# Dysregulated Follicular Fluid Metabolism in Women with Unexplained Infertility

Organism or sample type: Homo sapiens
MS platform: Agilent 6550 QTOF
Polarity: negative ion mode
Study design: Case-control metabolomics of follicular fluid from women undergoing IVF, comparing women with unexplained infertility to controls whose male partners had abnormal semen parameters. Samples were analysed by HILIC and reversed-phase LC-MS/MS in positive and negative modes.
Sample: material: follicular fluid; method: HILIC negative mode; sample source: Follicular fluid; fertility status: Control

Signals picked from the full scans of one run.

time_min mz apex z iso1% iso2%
5.19 758.0240 1.3e3 - - -
5.19 926.0415 1.3e3 - - -
5.19 858.0275 1.3e3 - - -
5.19 571.3214 1.3e3 - - -
5.19 796.0300 1.2e3 - - -
5.19 675.0187 1.2e3 - - -
5.19 832.0268 1.2e3 - - -
5.19 990.0379 1.2e3 - - -
5.20 789.0259 1.6e3 - - -
5.20 751.0275 1.6e3 - - -
5.20 727.0197 1.5e3 - - -
5.20 725.0210 1.5e3 - - -
5.20 685.0150 1.5e3 - - -
5.20 906.0362 1.4e3 - - -
5.20 661.0186 1.4e3 - - -
5.20 687.0152 1.4e3 - - -
5.20 846.0269 1.3e3 - - -
5.20 651.0162 1.3e3 - - -
5.20 659.0086 1.3e3 - - -
5.20 708.0209 1.3e3 - - -
5.20 437.2775 1.3e3 - - -
5.20 940.0412 1.2e3 - - -
5.20 670.0234 1.2e3 - - -
5.20 956.0421 1.2e3 - - -
5.20 832.0370 1.2e3 - - -
5.20 646.0120 9.8e2 - - -
5.20 674.0226 9.6e2 - - -
5.20 193.0502 9.3e2 - - -
5.22 777.0257 1.6e3 - - -
5.22 695.0225 1.6e3 - - -
5.22 717.0139 1.5e3 - - -
5.22 743.0193 1.5e3 - - -
5.22 721.0187 1.5e3 - - -
5.22 617.0139 1.4e3 - - -
5.22 770.0316 1.3e3 - - -
5.22 788.0292 1.3e3 - - -
5.22 916.0382 1.3e3 - - -
5.22 585.0119 1.2e3 - - -
5.22 872.0353 1.2e3 - - -
5.22 629.0120 1.2e3 - - -
5.22 508.5474 1.2e3 - - -
5.22 543.0043 1.1e3 - - -
5.22 682.0204 1.1e3 - - -
5.22 704.0192 1.1e3 - - -
5.22 571.0050 1.1e3 - - -
5.22 668.0183 1.0e3 - - -
5.22 523.0042 8.8e2 - - -
5.24 769.0225 1.6e3 - - -
5.24 639.0143 1.5e3 1 63 89
5.24 735.0268 1.4e3 - - -
5.24 815.0317 1.4e3 - - -
5.24 838.0323 1.4e3 - - -
5.24 804.0295 1.3e3 - - -
5.24 882.0438 1.3e3 - - -
5.24 952.0394 1.3e3 - - -
5.24 647.0218 1.2e3 - - -
5.24 621.0129 1.2e3 - - -
5.24 718.0207 1.2e3 - - -
5.24 589.0105 1.1e3 - - -
5.24 662.0169 1.1e3 - - -
5.24 599.0093 1.1e3 - - -
5.24 579.0081 9.8e2 - - -
5.27 749.0242 1.6e3 - - -
5.27 713.0210 1.6e3 - - -
5.27 795.0280 1.6e3 - - -
5.27 771.0255 1.6e3 - - -
5.27 779.0288 1.5e3 - - -
5.27 773.0284 1.5e3 - - -
5.27 884.0355 1.5e3 - - -
5.27 697.0205 1.5e3 - - -
5.27 116.9925 1.4e3 - - -
5.27 870.0375 1.3e3 - - -
5.27 824.0322 1.3e3 - - -
5.27 908.0345 1.2e3 - - -
5.27 812.0304 1.2e3 - - -
5.27 878.0339 1.2e3 - - -
5.27 760.0247 1.2e3 - - -
5.27 882.0338 1.2e3 - - -
5.27 788.0363 1.1e3 - - -
5.27 692.0207 1.1e3 - - -
5.27 593.0124 1.1e3 - - -
5.27 710.0228 1.1e3 - - -
5.27 918.0374 1.1e3 - - -
5.27 696.0174 1.0e3 - - -
5.27 726.0293 1.0e3 - - -
5.34 781.0260 1.5e3 - - -
5.34 567.0101 1.4e3 - - -
5.34 633.0170 1.3e3 1 65 -
5.34 904.0353 1.3e3 - - -
5.34 978.0490 1.2e3 - - -
5.34 667.0196 1.2e3 - - -
5.34 722.0236 1.2e3 - - -
5.34 736.0244 1.2e3 - - -
5.34 607.0095 1.2e3 - - -
5.34 678.0261 1.1e3 - - -
5.34 611.0107 1.1e3 - - -
5.34 551.0091 1.1e3 - - -
5.34 581.0085 1.1e3 - - -
5.34 738.0301 1.1e3 - - -
5.34 575.0090 1.1e3 - - -
5.34 716.0225 1.1e3 - - -
5.34 595.0092 1.1e3 - - -
5.34 688.0202 9.9e2 - - -
5.34 644.0180 9.1e2 - - -
5.40 699.0135 1.6e3 - - -
5.40 681.0184 1.5e3 - - -
5.40 873.0365 1.5e3 - - -
5.40 879.0385 1.4e3 1 81 -
5.40 723.0260 1.3e3 - - -
5.40 641.0156 1.2e3 - - -
5.40 816.0304 1.2e3 - - -
5.40 583.0108 1.2e3 - - -
5.40 698.0238 1.2e3 - - -
5.40 591.0117 1.2e3 - - -
5.40 615.0069 1.1e3 - - -
5.40 617.0067 1.1e3 - - -
5.40 672.0220 1.1e3 - - -
5.40 660.0239 1.0e3 - - -
5.40 962.0474 1.0e3 - - -
5.42 689.0210 1.4e3 - - -
5.42 677.0227 1.3e3 - - -
5.42 794.0292 1.2e3 - - -
5.42 818.0336 1.2e3 - - -
5.42 914.0491 1.2e3 - - -
5.42 752.0310 1.2e3 - - -
5.42 826.0400 1.2e3 - - -
5.42 910.0450 1.2e3 - - -
5.42 619.0213 1.1e3 - - -
5.42 603.0145 1.1e3 - - -
5.42 744.0276 1.1e3 - - -
5.42 958.0385 1.0e3 - - -
5.42 601.0143 1.0e3 - - -
5.42 481.0042 1.0e3 - - -
5.42 531.0016 9.8e2 - - -
5.42 666.0293 9.8e2 - - -
5.42 636.0226 9.6e2 - - -
5.42 780.0335 9.6e2 - - -
5.42 545.0145 8.5e2 - - -
5.46 840.0366 1.4e3 - - -
5.46 605.0145 1.2e3 - - -
5.46 413.1038 1.2e3 - - -
5.46 712.0292 1.2e3 - - -
5.46 555.0095 1.2e3 - - -
5.46 705.0262 1.1e3 - - -
5.46 862.0339 1.1e3 - - -
5.46 730.0211 1.1e3 - - -
5.46 449.0006 8.3e2 - - -
5.51 734.0241 1.2e3 - - -
5.51 848.6361 1.2e3 - - -
5.51 776.0296 1.1e3 - - -
5.51 764.0351 1.1e3 - - -
5.51 513.0052 1.1e3 - - -
5.51 505.0122 1.0e3 - - -
5.51 684.0166 1.0e3 - - -
5.51 193.0492 9.8e2 - - -
5.51 561.0108 9.6e2 - - -
5.56 196.8066 1.6e3 - - -
5.56 238.9751 1.5e3 - - -
5.56 426.0879 1.4e3 - - -
5.56 832.0389 1.1e3 - - -
5.56 493.0050 1.1e3 - - -
5.56 992.0416 9.2e2 - - -
5.58 372.0346 1.4e3 - - -
5.58 291.0958 1.1e3 - - -
5.58 617.0167 1.0e3 - - -
5.58 519.0073 9.2e2 - - -
5.58 351.0488 8.9e2 - - -
5.58 622.0181 8.7e2 - - -
5.59 723.0180 1.2e3 - - -
5.59 200.8000 1.1e3 - - -
5.61 177.0362 1.2e3 - - -
5.61 591.0194 1.0e3 - - -
5.61 308.0058 1.0e3 - - -
5.61 537.0201 9.3e2 - - -
5.61 968.0313 8.8e2 - - -
5.61 922.0391 8.8e2 - - -
5.63 593.1417 1.5e3 - - -
5.63 717.0255 1.2e3 - - -
5.63 661.4342 1.0e3 - - -
5.63 688.0287 9.9e2 - - -
5.63 886.0368 9.5e2 - - -
5.63 855.6467 7.9e2 - - -
5.66 297.0160 1.0e3 - - -
5.66 828.0338 1.0e3 - - -
5.66 551.0160 1.0e3 - - -
5.66 702.0300 8.8e2 - - -
5.66 729.0309 8.7e2 - - -
5.66 577.0185 7.9e2 - - -
5.66 559.0189 7.3e2 - - -
5.72 335.9229 1.5e3 - - -
5.72 337.9196 1.1e3 - - -
5.72 750.0297 9.8e2 - - -
5.72 726.0309 9.3e2 - - -
5.72 708.0285 9.0e2 - - -
5.72 305.0249 8.2e2 - - -
5.72 859.6757 7.8e2 - - -
5.73 443.0038 1.1e3 - - -
5.73 659.0150 1.0e3 - - -
5.73 626.0228 9.2e2 - - -
5.73 507.0073 7.8e2 - - -
